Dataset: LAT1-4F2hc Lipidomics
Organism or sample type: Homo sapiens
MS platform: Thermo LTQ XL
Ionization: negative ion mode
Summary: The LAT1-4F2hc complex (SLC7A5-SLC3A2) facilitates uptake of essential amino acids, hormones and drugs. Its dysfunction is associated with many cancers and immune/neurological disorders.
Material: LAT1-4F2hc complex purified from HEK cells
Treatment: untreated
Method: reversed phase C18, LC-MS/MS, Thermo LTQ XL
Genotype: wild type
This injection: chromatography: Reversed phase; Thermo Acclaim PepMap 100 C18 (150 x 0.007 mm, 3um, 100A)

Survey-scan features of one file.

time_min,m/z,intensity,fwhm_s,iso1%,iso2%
21.98,874.528,6.6e4,35,-,-
21.98,864.566,5.8e4,35,-,-
22.13,1313.867,8.5e5,35,78,33
22.13,690.576,4.0e5,35,34,24
22.13,1349.842,3.6e5,35,77,50
22.13,628.540,2.5e5,35,-,-
22.13,914.678,1.1e5,35,60,-
22.13,717.594,6.2e4,52,-,-
22.28,654.556,7.2e5,35,44,31
22.28,680.571,6.7e5,35,60,25
22.28,612.546,5.8e5,26,-,-
22.28,888.663,1.5e5,35,50,-
22.28,614.542,1.5e5,35,-,-
22.28,707.589,8.2e4,26,-,-
22.28,690.598,6.3e4,26,-,-
22.28,664.583,6.1e4,35,-,-
22.28,778.560,5.8e4,35,-,-
22.42,756.587,2.1e6,35,49,22
22.42,782.602,7.9e5,44,47,10
22.42,814.543,5.2e5,35,42,20
22.42,824.572,3.3e5,35,40,-
22.42,840.558,1.5e5,35,49,16
22.42,872.501,1.3e5,35,-,-
22.42,409.402,9.5e4,35,-,-
22.42,882.530,8.8e4,35,-,-
22.42,850.587,8.4e4,35,55,-
22.42,874.500,8.2e4,35,-,-
22.42,892.559,8.1e4,35,43,-
22.42,930.459,6.8e4,35,-,-
22.56,859.684,3.2e5,35,52,-
22.56,1135.711,2.7e5,35,66,20
22.56,1157.693,1.2e5,35,72,22
22.56,849.655,1.0e5,35,55,-
22.56,567.352,7.4e4,35,68,-
22.56,927.671,6.7e4,35,53,-
22.71,784.619,7.4e4,36,-,-
22.71,704.591,6.4e4,36,-,-
22.86,627.557,4.7e5,27,36,26
22.86,800.612,4.4e5,27,41,-
22.86,751.561,9.9e4,27,-,-
22.86,846.653,9.8e4,27,-,-
22.86,654.574,8.5e4,27,-,-
22.86,826.627,8.0e4,36,52,-
22.86,858.569,7.4e4,27,-,-
23.01,631.503,2.0e5,26,-,-
23.01,856.682,8.1e4,27,-,-
23.16,657.519,2.9e5,35,38,24
23.16,667.547,1.9e5,35,-,-
23.16,613.493,1.4e5,35,31,-
23.16,683.534,9.5e4,26,59,-
23.16,900.700,8.6e4,35,-,-
23.16,623.522,7.4e4,35,-,-
23.16,693.562,7.1e4,26,-,-
23.30,423.418,3.5e5,35,-,-
23.30,692.614,3.4e5,35,43,-
23.30,874.685,1.1e5,35,53,-
23.30,870.616,6.0e4,44,52,-
23.45,682.588,2.1e6,44,47,32
23.45,656.573,7.5e5,35,43,29
23.45,844.601,3.9e5,44,43,11
23.45,709.605,3.5e5,35,35,7
23.45,806.592,2.4e5,35,56,15
23.45,718.606,1.4e5,35,42,-
23.59,916.694,1.9e5,35,49,-
23.59,1137.727,5.3e4,35,-,-
23.74,640.578,9.0e5,35,49,34
23.74,666.593,7.7e5,35,63,28
23.74,784.618,6.3e5,44,44,16
23.74,1163.743,5.9e5,35,65,22
23.74,810.632,4.0e5,35,48,-
23.74,1185.724,2.5e5,35,67,21
23.74,650.605,2.1e5,26,44,-
23.74,581.368,1.7e5,35,57,-
23.74,676.621,1.5e5,35,-,-
23.74,842.574,1.0e5,44,-,-
23.74,1243.682,7.8e4,35,66,-
23.74,852.603,7.1e4,44,48,-
23.74,868.589,6.7e4,35,54,-
23.74,790.596,5.6e4,44,-,-
24.48,828.641,1.9e5,36,44,-
24.92,902.714,1.3e5,35,-,-
24.92,477.463,8.9e4,35,-,-
24.92,651.552,6.1e4,35,-,-
25.07,1165.757,5.3e4,35,75,-
25.22,684.603,1.1e6,35,53,32
25.22,694.630,3.2e5,35,37,-
25.22,1191.772,2.5e5,44,67,25
25.22,711.620,2.2e5,35,40,-
25.22,808.606,2.0e5,35,49,11
25.22,872.631,1.3e5,53,45,13
25.22,451.448,1.2e5,35,28,-
25.22,1213.754,1.1e5,44,71,22
25.22,595.383,7.2e4,44,66,-
25.37,944.724,1.1e5,35,48,-
25.66,668.607,6.7e5,44,41,26
25.66,678.635,2.4e5,35,44,-
25.66,812.647,1.2e5,44,50,12
25.66,695.624,8.6e4,35,-,-
25.66,792.611,7.5e4,44,56,-
26.26,1163.576,6.1e5,654,55,20
27.17,505.494,7.8e4,36,-,-
27.32,998.770,8.4e4,54,54,-
27.62,1011.754,7.2e4,45,66,24
27.62,670.622,5.8e4,45,-,-
27.92,1037.769,9.4e4,45,68,24
28.54,1239.828,2.1e5,37,71,27
28.54,1261.810,7.0e4,37,69,-
28.54,619.411,5.5e4,37,56,-
29.31,1317.874,1.1e5,47,74,35
29.63,1343.890,3.3e5,47,84,32
29.63,1365.872,1.3e5,47,74,33
29.63,671.442,8.9e4,56,71,-
29.78,1026.801,1.2e5,65,74,24
30.24,1369.905,6.0e4,52,90,38
31.63,1345.909,5.0e5,38,75,31
31.63,1367.889,2.0e5,48,83,32
31.63,672.450,1.0e5,38,98,-
31.63,1425.846,6.9e4,48,78,-
31.79,677.545,9.4e4,38,41,-
31.79,687.573,6.6e4,38,-,-
31.95,1371.928,2.1e6,38,81,41
31.95,1393.906,1.1e6,38,82,33
31.95,685.459,5.9e5,38,84,-
31.95,1451.862,3.5e5,38,81,50
31.95,1509.819,1.3e5,38,86,78
31.95,1461.891,1.0e5,38,87,35
32.43,1397.937,3.4e5,48,82,-
32.43,1419.917,1.5e5,48,84,-
32.43,1054.833,1.1e5,38,65,-
32.43,698.465,6.7e4,48,80,-
32.43,1477.876,5.9e4,48,95,-
33.22,1373.942,7.1e5,36,77,34
33.22,1395.922,3.1e5,36,82,-
33.22,1453.874,1.3e5,56,79,-
33.22,686.465,1.2e5,56,77,-
33.36,1399.959,5.1e6,46,83,36
33.36,1421.936,2.4e6,46,86,45
33.36,1479.895,1.1e6,46,84,57
33.36,699.474,9.5e5,46,89,-
33.36,1537.850,3.5e5,46,89,94
33.36,1489.920,2.4e5,46,85,37
33.36,1595.809,1.3e5,46,84,-
33.36,1547.877,1.2e5,46,75,54
33.36,1557.906,7.4e4,37,96,40
33.36,1655.765,6.9e4,37,78,61
33.36,1615.864,6.0e4,37,73,61
33.83,1425.970,6.2e5,38,88,-
33.83,1447.949,3.2e5,38,85,-
33.83,1505.909,1.2e5,38,85,-
33.83,712.481,1.1e5,38,73,-
34.46,1402.976,5.1e5,37,42,11
34.46,1424.958,2.3e5,37,-,-
34.46,1517.950,1.9e5,56,96,41
34.46,1683.798,7.1e4,56,88,71
34.46,1585.938,6.6e4,37,95,-
34.46,1375.956,6.6e4,37,-,-
34.46,1483.913,5.7e4,37,-,-
34.60,1427.990,3.9e6,47,86,41
34.60,1449.969,2.1e6,47,84,47
34.60,1507.926,9.4e5,37,90,64
34.60,713.490,6.2e5,37,89,-
34.60,1565.883,3.5e5,37,88,86
34.60,1623.839,1.4e5,47,87,-
34.60,1575.911,9.6e4,37,92,52
34.76,1454.001,3.7e5,29,100,-
34.76,1475.980,2.1e5,38,88,-
34.76,1533.938,7.7e4,38,122,-
35.40,1456.017,1.0e6,38,96,43
35.40,1477.997,6.1e5,38,98,39
35.40,1535.955,2.4e5,38,97,62
35.40,727.504,1.2e5,48,89,-
35.40,1593.913,1.1e5,38,94,92
36.52,1201.552,6.4e4,1326,-,-
36.75,502.628,5.7e4,337,-,-
36.86,1199.552,1.9e5,1317,65,-
36.94,442.673,5.5e4,213,-,-
37.03,444.670,5.6e4,261,-,-
